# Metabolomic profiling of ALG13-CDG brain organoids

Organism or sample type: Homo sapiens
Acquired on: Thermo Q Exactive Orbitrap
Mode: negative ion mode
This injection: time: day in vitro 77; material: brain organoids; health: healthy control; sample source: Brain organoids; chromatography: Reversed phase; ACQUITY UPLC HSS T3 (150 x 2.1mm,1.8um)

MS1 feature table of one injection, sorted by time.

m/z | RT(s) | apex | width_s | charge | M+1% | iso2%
171.066 | 1114 | 1.7e7 | 5 | - | - | -
157.087 | 1114 | 3.3e6 | 14 | - | - | -
240.124 | 1114 | 9.2e5 | 17 | - | - | -
116.929 | 1115 | 1.5e7 | 4 | - | - | -
212.075 | 1116 | 1.3e7 | 8 | - | - | -
87.045 | 1116 | 1.7e7 | 2 | - | - | -
127.077 | 1118 | 7.3e6 | 5 | 1 | 10 | -
119.035 | 1118 | 4.4e6 | 4 | - | - | -
133.014 | 1123 | 5.6e6 | 11 | - | - | -
143.071 | 1123 | 1.6e6 | 37 | - | - | -
240.124 | 1126 | 6.8e5 | 7 | - | - | -
230.140 | 1127 | 8.7e5 | 22 | - | - | -
130.944 | 1127 | 1.3e7 | 11 | - | - | -
119.035 | 1127 | 4.8e6 | 9 | - | - | -
113.022 | 1127 | 1.0e6 | 62 | - | - | -
212.075 | 1128 | 1.3e7 | 8 | - | - | -
116.929 | 1130 | 1.6e7 | 4 | - | - | -
87.045 | 1134 | 1.6e7 | 3 | - | - | -
130.944 | 1135 | 1.2e7 | 8 | - | - | -
133.014 | 1135 | 5.1e6 | 16 | - | - | -
119.035 | 1135 | 4.8e6 | 9 | - | - | -
186.114 | 1137 | 4.7e6 | 30 | - | - | -
212.075 | 1139 | 1.3e7 | 9 | - | - | -
419.987 | 1139 | 1.7e6 | 12 | 1 | 9 | -
418.039 | 1139 | 5.4e5 | 13 | - | - | -
641.132 | 1140 | 2.7e6 | 9 | 1 | 31 | -
130.944 | 1141 | 1.4e7 | 6 | - | - | -
116.921 | 1141 | 3.8e6 | 34 | - | - | -
210.150 | 1141 | 3.1e6 | 22 | 1 | 13 | -
320.051 | 1141 | 1.2e6 | 7 | - | - | -
401.338 | 1141 | 7.0e5 | 24 | - | - | -
147.030 | 1142 | 1.5e6 | 10 | - | - | -
357.275 | 1142 | 7.5e5 | 26 | 1 | 25 | -
284.223 | 1143 | 1.0e6 | 25 | 1 | 17 | -
355.259 | 1143 | 8.7e5 | 25 | - | - | -
130.944 | 1145 | 1.5e7 | 3 | - | - | -
185.082 | 1145 | 1.1e6 | 27 | - | - | -
295.202 | 1146 | 8.7e5 | 22 | - | - | -
290.105 | 1148 | 6.1e5 | 18 | - | - | -
333.091 | 1149 | 2.7e6 | 16 | 1 | 16 | -
355.072 | 1149 | 8.8e5 | 18 | 1 | 16 | -
289.101 | 1150 | 4.0e6 | 16 | - | - | -
424.047 | 1150 | 1.1e6 | 18 | - | - | -
145.014 | 1152 | 2.7e6 | 149 | - | - | -
110.025 | 1153 | 2.7e6 | 17 | 1 | 8 | -
685.096 | 1153 | 2.3e6 | 18 | - | - | -
303.055 | 1153 | 4.1e6 | 20 | 1 | 13 | -
322.065 | 1153 | 3.8e6 | 21 | 1 | 16 | -
320.052 | 1153 | 1.6e6 | 18 | 1 | 11 | -
216.051 | 1153 | 8.7e5 | 20 | - | - | -
663.114 | 1154 | 3.8e6 | 20 | 1 | 25 | 8
284.041 | 1154 | 7.1e5 | 21 | - | - | -
240.051 | 1155 | 5.7e6 | 20 | 1 | 12 | -
110.025 | 1155 | 2.7e6 | 4 | 1 | 8 | -
707.077 | 1155 | 8.7e5 | 17 | - | - | -
402.053 | 1155 | 8.1e5 | 11 | - | - | -
358.017 | 1155 | 7.2e5 | 16 | - | - | -
321.060 | 1155 | 6.8e5 | 20 | - | - | -
196.062 | 1155 | 5.9e5 | 21 | - | - | -
173.082 | 1156 | 2.1e6 | 28 | 1 | 8 | -
364.025 | 1156 | 1.3e6 | 20 | - | - | -
686.099 | 1156 | 5.9e5 | 17 | 1 | 26 | -
353.034 | 1156 | 7.2e5 | 16 | - | - | -
418.030 | 1156 | 6.6e5 | 9 | - | - | -
368.153 | 1159 | 1.7e6 | 7 | 1 | 14 | -
269.013 | 1160 | 5.7e5 | 18 | - | - | -
201.026 | 1161 | 1.3e7 | 22 | 1 | 6 | 14
223.020 | 1161 | 5.5e6 | 40 | 1 | 6 | -
202.026 | 1161 | 1.7e6 | 19 | 1 | 18 | -
187.010 | 1161 | 1.0e6 | 20 | - | - | -
365.031 | 1161 | 8.6e5 | 12 | - | - | -
118.927 | 1161 | 8.0e5 | 108 | - | - | -
381.009 | 1161 | 6.2e5 | 21 | - | - | -
229.057 | 1161 | 5.7e5 | 18 | - | - | -
283.028 | 1161 | 4.1e6 | 16 | 1 | 5 | 13
305.023 | 1161 | 1.6e6 | 23 | 1 | 9 | -
127.001 | 1162 | 4.0e6 | 89 | - | - | -
99.926 | 1162 | 3.3e6 | 238 | - | - | -
209.004 | 1162 | 6.5e5 | 33 | - | - | -
202.987 | 1163 | 8.3e5 | 31 | - | - | -
217.003 | 1164 | 1.1e7 | 33 | 1 | 6 | -
142.020 | 1164 | 2.1e6 | 105 | - | - | -
185.043 | 1164 | 1.2e6 | 79 | - | - | -
189.008 | 1164 | 1.1e6 | 33 | - | - | -
236.992 | 1164 | 5.8e5 | 20 | - | - | -
169.012 | 1164 | 1.7e6 | 82 | - | - | -
299.006 | 1165 | 2.3e6 | 9 | 1 | 9 | -
100.934 | 1165 | 8.7e6 | 241 | - | - | -
169.048 | 1165 | 1.2e6 | 103 | - | - | -
101.934 | 1165 | 1.1e6 | 183 | - | - | -
257.151 | 1165 | 6.5e5 | 25 | - | - | -
299.006 | 1168 | 2.0e6 | 19 | - | - | -
156.991 | 1168 | 1.2e6 | 55 | - | - | -
147.030 | 1168 | 6.6e5 | 8 | - | - | -
212.075 | 1168 | 1.2e7 | 40 | - | - | -
236.093 | 1169 | 3.3e6 | 16 | 1 | 13 | -
116.921 | 1170 | 5.2e6 | 31 | - | - | -
244.155 | 1170 | 2.8e6 | 25 | - | - | -
114.934 | 1170 | 1.4e6 | 182 | - | - | -
147.030 | 1171 | 7.5e5 | 4 | - | - | -
317.976 | 1172 | 9.9e5 | 58 | - | - | -
197.043 | 1172 | 5.5e5 | 83 | - | - | -
208.950 | 1172 | 5.9e5 | 62 | - | - | -
213.964 | 1174 | 2.7e6 | 12 | 1 | 7 | 10
316.978 | 1174 | 8.5e5 | 52 | - | - | -
117.929 | 1174 | 3.0e6 | 205 | - | - | -
117.919 | 1174 | 1.3e6 | 235 | - | - | -
238.108 | 1178 | 1.6e6 | 18 | 1 | 13 | -
99.082 | 1178 | 1.4e6 | 25 | - | - | -
141.092 | 1179 | 1.1e7 | 24 | - | - | -
132.924 | 1179 | 5.3e6 | 100 | - | - | -
116.921 | 1179 | 5.1e6 | 20 | - | - | -
163.040 | 1179 | 1.3e6 | 27 | - | - | -
221.139 | 1179 | 1.2e6 | 57 | - | - | -
147.030 | 1179 | 8.8e5 | 8 | - | - | -
130.944 | 1181 | 1.6e7 | 2 | - | - | -
601.010 | 1184 | 1.0e6 | 13 | 1 | 16 | -
239.090 | 1184 | 8.9e5 | 23 | - | - | -
157.087 | 1185 | 1.0e7 | 26 | 1 | 8 | -
235.974 | 1185 | 3.1e6 | 81 | - | - | -
147.030 | 1185 | 1.2e6 | 6 | - | - | -
119.035 | 1185 | 5.5e6 | 141 | - | - | -
133.924 | 1185 | 6.4e5 | 116 | - | - | -
141.092 | 1186 | 1.3e7 | 6 | - | - | -
579.028 | 1186 | 6.1e6 | 13 | 1 | 17 | -
212.075 | 1187 | 1.3e7 | 3 | - | - | -
203.129 | 1187 | 1.7e6 | 68 | 1 | 11 | -
260.186 | 1187 | 7.3e5 | 53 | - | - | -
289.009 | 1187 | 5.7e5 | 14 | 2 | 22 | -
234.976 | 1188 | 6.1e6 | 36 | - | - | -
199.098 | 1188 | 6.4e5 | 28 | - | - | -
236.971 | 1189 | 2.4e6 | 85 | - | - | -
87.009 | 1190 | 8.7e6 | 163 | - | - | -
187.098 | 1190 | 5.4e6 | 6 | - | - | -
187.098 | 1193 | 6.2e6 | 14 | - | - | -
272.186 | 1193 | 7.9e5 | 36 | - | - | -
130.944 | 1193 | 1.7e7 | 2 | - | - | -
141.092 | 1193 | 1.7e7 | 6 | - | - | -
209.080 | 1193 | 7.8e5 | 12 | - | - | -
116.921 | 1194 | 4.9e6 | 8 | - | - | -
200.166 | 1194 | 6.1e5 | 90 | - | - | -
212.075 | 1195 | 1.3e7 | 5 | - | - | -
188.101 | 1195 | 6.1e5 | 19 | - | - | -
156.067 | 1196 | 5.0e6 | 4 | - | - | -
198.114 | 1197 | 1.5e6 | 33 | - | - | -
147.030 | 1198 | 1.2e6 | 6 | - | - | -
156.067 | 1200 | 1.0e7 | 5 | - | - | -
209.067 | 1201 | 1.7e6 | 58 | 1 | 7 | -
113.097 | 1202 | 1.3e7 | 9 | 1 | 8 | -
195.100 | 1202 | 1.9e6 | 19 | 1 | 11 | -
108.996 | 1202 | 6.8e5 | 33 | - | - | -
94.981 | 1205 | 1.1e6 | 31 | - | - | -
222.150 | 1205 | 1.1e6 | 36 | - | - | -
147.030 | 1207 | 1.2e6 | 4 | - | - | -
270.207 | 1208 | 6.0e5 | 68 | - | - | -
156.067 | 1210 | 1.4e7 | 14 | 1 | 8 | -
188.093 | 1210 | 2.7e6 | 22 | - | - | -
274.166 | 1210 | 2.5e6 | 31 | - | - | -
147.030 | 1210 | 1.2e6 | 4 | - | - | -
185.130 | 1210 | 5.8e5 | 30 | - | - | -
186.114 | 1211 | 4.4e6 | 20 | 1 | 11 | -
228.160 | 1211 | 2.6e6 | 78 | - | - | -
286.238 | 1211 | 2.3e6 | 39 | 1 | 17 | -
125.097 | 1211 | 1.7e6 | 33 | 1 | 9 | -
113.061 | 1211 | 8.5e5 | 30 | - | - | -
270.096 | 1211 | 6.2e5 | 20 | - | - | -
135.045 | 1211 | 1.3e7 | 4 | - | - | -
184.098 | 1211 | 1.7e6 | 25 | - | - | -
114.092 | 1212 | 1.1e6 | 72 | - | - | -
130.944 | 1212 | 1.7e7 | 6 | - | - | -
135.045 | 1213 | 1.4e7 | 12 | 1 | 8 | -
169.087 | 1213 | 2.4e6 | 35 | 1 | 10 | -
217.048 | 1213 | 9.6e5 | 12 | - | - | -
212.075 | 1214 | 1.3e7 | 20 | - | - | -
147.030 | 1214 | 1.2e6 | 4 | - | - | -
200.129 | 1217 | 3.7e6 | 21 | 1 | 11 | -
171.103 | 1218 | 3.7e6 | 23 | - | - | -
147.030 | 1218 | 1.1e6 | 3 | - | - | -
337.285 | 1219 | 6.1e5 | 27 | - | - | -
116.921 | 1220 | 4.7e6 | 14 | - | - | -
214.108 | 1220 | 1.6e6 | 36 | - | - | -
147.030 | 1220 | 1.3e6 | 2 | - | - | -
240.124 | 1222 | 7.8e5 | 81 | - | - | -
212.075 | 1223 | 1.3e7 | 9 | - | - | -
147.030 | 1223 | 1.3e6 | 9 | - | - | -
256.228 | 1226 | 1.7e6 | 21 | - | - | -
229.062 | 1226 | 5.9e5 | 12 | - | - | -
298.238 | 1227 | 5.7e5 | 22 | - | - | -
234.135 | 1228 | 6.7e5 | 185 | - | - | -
96.960 | 1230 | 5.7e5 | 99 | - | - | -
214.181 | 1230 | 2.8e6 | 115 | - | - | -
159.103 | 1231 | 1.1e7 | 83 | - | - | -
214.145 | 1231 | 1.0e6 | 36 | 1 | 12 | -
224.129 | 1233 | 2.0e6 | 33 | 1 | 15 | -
352.158 | 1233 | 1.7e6 | 89 | - | - | -
159.103 | 1236 | 1.4e7 | 4 | - | - | -
115.040 | 1237 | 7.0e6 | 151 | - | - | -
132.924 | 1237 | 5.8e6 | 42 | - | - | -
116.921 | 1237 | 5.1e6 | 27 | - | - | -
133.014 | 1237 | 2.7e6 | 79 | - | - | -
147.030 | 1237 | 1.4e6 | 4 | - | - | -
168.067 | 1237 | 9.9e5 | 57 | - | - | -
147.020 | 1237 | 7.9e5 | 615 | - | - | -
191.020 | 1237 | 6.0e5 | 50 | - | - | -
212.075 | 1237 | 1.4e7 | 13 | - | - | -
182.119 | 1237 | 9.2e5 | 77 | - | - | -
270.088 | 1237 | 5.7e5 | 141 | - | - | -
173.130 | 1238 | 6.2e5 | 98 | - | - | -
130.944 | 1240 | 1.6e7 | 12 | - | - | -
399.323 | 1241 | 1.7e6 | 41 | 1 | 24 | -
296.186 | 1241 | 5.9e5 | 21 | - | - | -
227.092 | 1244 | 6.3e5 | 9 | - | - | -
527.971 | 1246 | 7.2e5 | 43 | - | - | -
116.929 | 1247 | 1.2e7 | 9 | - | - | -
505.989 | 1249 | 4.9e6 | 39 | 1 | 13 | -
287.197 | 1249 | 5.6e5 | 38 | - | - | -
190.051 | 1250 | 7.0e6 | 10 | 1 | 10 | -
222.077 | 1250 | 1.7e6 | 9 | - | - | -
241.106 | 1252 | 3.3e6 | 16 | 1 | 10 | -
369.176 | 1253 | 7.2e5 | 21 | - | - | -
319.212 | 1254 | 2.9e6 | 11 | 1 | 19 | -
499.412 | 1254 | 7.0e5 | 17 | 1 | 32 | -
147.030 | 1255 | 7.3e5 | 3 | - | - | -
130.944 | 1256 | 1.1e7 | 5 | - | - | -
242.140 | 1259 | 2.5e6 | 16 | 1 | 12 | -
142.124 | 1259 | 9.2e6 | 15 | 1 | 9 | -
186.114 | 1259 | 4.9e6 | 23 | 1 | 10 | -
464.105 | 1259 | 1.0e6 | 72 | - | - | -
212.075 | 1260 | 1.4e7 | 19 | - | - | -
130.944 | 1260 | 1.1e7 | 7 | - | - | -
141.017 | 1262 | 1.4e7 | 2 | - | - | -
141.017 | 1263 | 1.6e7 | 5 | - | - | -
141.092 | 1266 | 8.0e6 | 16 | - | - | -
184.098 | 1270 | 4.8e6 | 16 | 1 | 9 | -
130.944 | 1276 | 1.2e7 | 16 | - | - | -
116.929 | 1276 | 7.9e6 | 9 | - | - | -
202.109 | 1276 | 2.1e6 | 85 | - | - | -
141.017 | 1276 | 1.5e7 | 8 | - | - | -
115.077 | 1276 | 1.6e6 | 23 | 1 | 7 | -
286.238 | 1282 | 3.7e6 | 28 | 1 | 17 | -
157.087 | 1284 | 1.2e7 | 5 | - | - | -
119.035 | 1284 | 4.1e6 | 4 | - | - | -
212.166 | 1285 | 1.6e6 | 27 | - | - | -
326.197 | 1288 | 7.9e5 | 23 | - | - | -
143.071 | 1290 | 2.5e6 | 19 | 1 | 8 | -
239.090 | 1290 | 5.7e5 | 16 | - | - | -
157.087 | 1290 | 1.5e7 | 15 | 1 | 9 | 1
113.097 | 1290 | 3.5e6 | 17 | 1 | 8 | -
207.012 | 1291 | 2.3e6 | 12 | 1 | 11 | 5
119.035 | 1293 | 5.1e6 | 437 | - | - | -
201.113 | 1293 | 7.8e5 | 18 | - | - | -
147.030 | 1293 | 5.7e5 | 7 | - | - | -
130.944 | 1293 | 1.4e7 | 16 | - | - | -
214.108 | 1294 | 8.9e5 | 39 | 1 | 13 | -
244.155 | 1294 | 1.6e7 | 15 | 1 | 13 | 1
130.087 | 1294 | 6.6e5 | 28 | - | - | -
116.929 | 1298 | 1.1e7 | 14 | - | - | -
147.030 | 1298 | 6.6e5 | 7 | - | - | -
212.075 | 1300 | 1.6e7 | 54 | - | - | -
270.171 | 1301 | 6.3e5 | 27 | - | - | -
210.150 | 1302 | 1.6e7 | 21 | 1 | 12 | -
147.030 | 1302 | 5.9e5 | 4 | - | - | -
240.124 | 1304 | 2.9e6 | 15 | - | - | -
216.124 | 1304 | 1.9e6 | 14 | 1 | 12 | -
173.082 | 1305 | 4.8e6 | 16 | 1 | 9 | -
286.166 | 1305 | 1.7e6 | 21 | - | - | -
271.155 | 1305 | 1.0e6 | 19 | 1 | 17 | -
147.030 | 1307 | 6.3e5 | 3 | - | - | -
184.098 | 1307 | 1.1e7 | 14 | 1 | 9 | -
116.929 | 1309 | 1.1e7 | 5 | - | - | -
198.150 | 1310 | 1.1e6 | 25 | - | - | -
147.030 | 1311 | 5.9e5 | 5 | - | - | -
116.929 | 1312 | 1.0e7 | 3 | - | - | -
130.944 | 1314 | 1.5e7 | 21 | - | - | -
171.103 | 1314 | 5.4e6 | 19 | 1 | 9 | -
200.129 | 1314 | 2.7e6 | 34 | 1 | 11 | -
226.108 | 1314 | 6.3e5 | 25 | - | - | -
147.030 | 1314 | 6.1e5 | 3 | - | - | -
128.108 | 1315 | 3.2e6 | 16 | 1 | 9 | -
240.070 | 1315 | 8.6e5 | 12 | - | - | -
422.203 | 1315 | 5.8e5 | 14 | - | - | -
294.132 | 1316 | 1.0e6 | 14 | 1 | 16 | -
168.103 | 1316 | 6.8e5 | 20 | - | - | -
198.114 | 1317 | 2.1e6 | 32 | 1 | 11 | -
114.092 | 1317 | 1.1e6 | 20 | - | - | -
192.139 | 1317 | 9.3e5 | 19 | - | - | -
147.030 | 1317 | 6.2e5 | 13 | - | - | -
441.297 | 1320 | 2.3e6 | 12 | 1 | 28 | -
264.137 | 1320 | 1.3e6 | 17 | 1 | 15 | 33
388.270 | 1320 | 9.3e5 | 17 | 1 | 21 | -
316.176 | 1320 | 8.1e5 | 25 | - | - | -
130.944 | 1320 | 1.5e7 | 5 | - | - | -
274.166 | 1320 | 3.0e6 | 20 | 1 | 16 | -
157.106 | 1320 | 2.1e6 | 19 | - | - | -
317.207 | 1320 | 9.3e5 | 20 | - | - | -
573.116 | 1323 | 5.8e5 | 12 | - | - | -
204.124 | 1324 | 5.6e5 | 193 | - | - | -
130.944 | 1324 | 1.5e7 | 5 | - | - | -
116.929 | 1324 | 1.1e7 | 32 | - | - | -
209.118 | 1324 | 7.6e5 | 14 | - | - | -
342.228 | 1325 | 2.1e6 | 18 | 1 | 18 | -
282.207 | 1327 | 7.8e5 | 28 | - | - | -
223.020 | 1329 | 2.1e6 | 169 | - | - | -
223.145 | 1329 | 1.4e6 | 22 | - | - | -
130.944 | 1332 | 1.5e7 | 8 | - | - | -
158.119 | 1332 | 6.3e6 | 71 | - | - | -
240.124 | 1332 | 3.3e6 | 8 | - | - | -
100.077 | 1332 | 8.0e5 | 31 | - | - | -
147.030 | 1332 | 5.5e5 | 9 | - | - | -
273.190 | 1333 | 2.2e6 | 16 | - | - | -
232.155 | 1333 | 9.1e5 | 21 | - | - | -
174.114 | 1334 | 2.8e6 | 15 | 1 | 9 | -
272.186 | 1335 | 1.5e7 | 17 | - | - | -
212.166 | 1335 | 3.1e6 | 19 | - | - | -
256.155 | 1335 | 1.1e6 | 38 | 1 | 16 | -
199.098 | 1335 | 7.2e5 | 24 | - | - | -
256.065 | 1335 | 6.9e5 | 10 | - | - | -
325.249 | 1335 | 1.3e6 | 21 | - | - | -
286.238 | 1336 | 5.4e6 | 24 | 1 | 18 | -
258.171 | 1336 | 1.1e6 | 19 | - | - | -
352.158 | 1337 | 9.1e5 | 86 | - | - | -
154.124 | 1337 | 6.3e5 | 18 | - | - | -
130.944 | 1337 | 1.5e7 | 6 | - | - | -
240.124 | 1337 | 2.7e6 | 5 | - | - | -
268.119 | 1337 | 2.1e6 | 16 | 1 | 13 | -
185.082 | 1337 | 2.1e6 | 15 | - | - | -
196.062 | 1337 | 7.1e5 | 10 | - | - | -
314.233 | 1338 | 6.4e5 | 16 | 1 | 21 | -
147.030 | 1340 | 6.3e5 | 10 | - | - | -
212.075 | 1341 | 1.5e7 | 24 | - | - | -
154.087 | 1341 | 3.9e6 | 15 | - | - | -
201.113 | 1341 | 1.1e6 | 15 | 1 | 12 | -
513.428 | 1341 | 7.6e5 | 14 | 1 | 33 | -
510.329 | 1341 | 5.4e5 | 19 | - | - | -
130.944 | 1342 | 1.6e7 | 5 | - | - | -
240.124 | 1342 | 2.9e6 | 11 | - | - | -
142.087 | 1342 | 2.5e6 | 22 | - | - | -
227.176 | 1342 | 2.2e6 | 27 | - | - | -
231.171 | 1342 | 1.1e6 | 19 | 1 | 14 | -
353.280 | 1343 | 7.4e5 | 14 | 1 | 22 | -
212.979 | 1344 | 1.0e6 | 10 | - | - | -
168.989 | 1345 | 2.0e6 | 13 | - | - | -
307.112 | 1346 | 6.4e6 | 13 | 1 | 15 | 5
125.061 | 1346 | 3.4e6 | 39 | 1 | 7 | -
201.124 | 1346 | 1.6e6 | 15 | 1 | 12 | -
116.929 | 1348 | 9.9e6 | 6 | - | - | -
237.161 | 1352 | 1.0e6 | 16 | 1 | 16 | -
254.085 | 1352 | 8.8e5 | 19 | 1 | 17 | -
343.071 | 1353 | 1.7e6 | 10 | 1 | 21 | -
314.270 | 1354 | 1.1e6 | 16 | 1 | 18 | -
213.124 | 1356 | 7.5e5 | 14 | - | - | -
218.140 | 1358 | 7.2e6 | 188 | 1 | 11 | -
274.202 | 1358 | 2.3e6 | 31 | 1 | 16 | -
130.944 | 1359 | 1.6e7 | 19 | - | - | -
256.119 | 1360 | 1.1e6 | 13 | - | - | -
209.166 | 1362 | 1.6e7 | 19 | 1 | 13 | 1
242.176 | 1363 | 5.9e5 | 23 | - | - | -
224.166 | 1364 | 7.1e5 | 20 | 1 | 16 | -
228.160 | 1365 | 1.0e7 | 20 | 1 | 13 | -
260.150 | 1365 | 8.4e6 | 13 | 1 | 12 | -
270.244 | 1365 | 7.3e6 | 20 | 1 | 17 | -
409.107 | 1365 | 4.3e6 | 10 | 1 | 19 | 5
131.035 | 1365 | 1.9e6 | 14 | - | - | -
302.197 | 1365 | 6.6e5 | 23 | - | - | -
185.130 | 1366 | 1.8e6 | 16 | 1 | 9 | -
130.944 | 1368 | 1.5e7 | 6 | - | - | -
284.186 | 1368 | 3.6e6 | 14 | 1 | 17 | -
141.092 | 1368 | 1.2e7 | 81 | - | - | -
212.075 | 1369 | 1.7e7 | 38 | - | - | -
284.223 | 1369 | 7.7e6 | 16 | 1 | 17 | -
379.085 | 1369 | 8.5e5 | 11 | - | - | -
183.103 | 1370 | 2.6e6 | 13 | 1 | 11 | -
141.092 | 1371 | 1.4e7 | 2 | - | - | -
214.145 | 1374 | 1.2e7 | 13 | 1 | 12 | -
258.134 | 1374 | 2.4e6 | 16 | 1 | 14 | -
164.108 | 1374 | 9.0e5 | 14 | - | - | -
242.140 | 1374 | 7.1e6 | 15 | 1 | 13 | -
210.077 | 1374 | 1.9e6 | 12 | - | - | -
302.160 | 1374 | 1.4e6 | 15 | 1 | 17 | -
113.061 | 1374 | 1.2e6 | 14 | - | - | -
278.116 | 1375 | 1.3e6 | 12 | 1 | 13 | -
356.207 | 1375 | 1.6e6 | 14 | - | - | -
153.056 | 1375 | 9.7e5 | 15 | - | - | -
116.929 | 1377 | 1.0e7 | 28 | - | - | -
230.176 | 1377 | 6.4e5 | 25 | - | - | -
73.030 | 1378 | 2.4e6 | 4 | - | - | -
343.259 | 1379 | 1.7e6 | 16 | 1 | 23 | -
451.027 | 1379 | 1.4e6 | 8 | 1 | 17 | -
351.101 | 1379 | 6.4e6 | 11 | 1 | 19 | 5
703.211 | 1379 | 2.0e6 | 6 | 1 | 34 | -
373.083 | 1379 | 1.1e6 | 11 | 1 | 16 | -
229.134 | 1380 | 2.6e6 | 10 | - | - | -
222.114 | 1380 | 5.7e5 | 13 | - | - | -
270.134 | 1381 | 2.6e6 | 22 | - | - | -
156.139 | 1381 | 8.6e5 | 13 | - | - | -
365.117 | 1381 | 9.5e5 | 14 | 1 | 23 | -
212.123 | 1381 | 6.6e5 | 12 | - | - | -
73.030 | 1382 | 1.0e7 | 3 | - | - | -
427.318 | 1382 | 7.8e5 | 18 | - | - | -
454.111 | 1382 | 2.3e6 | 11 | - | - | -
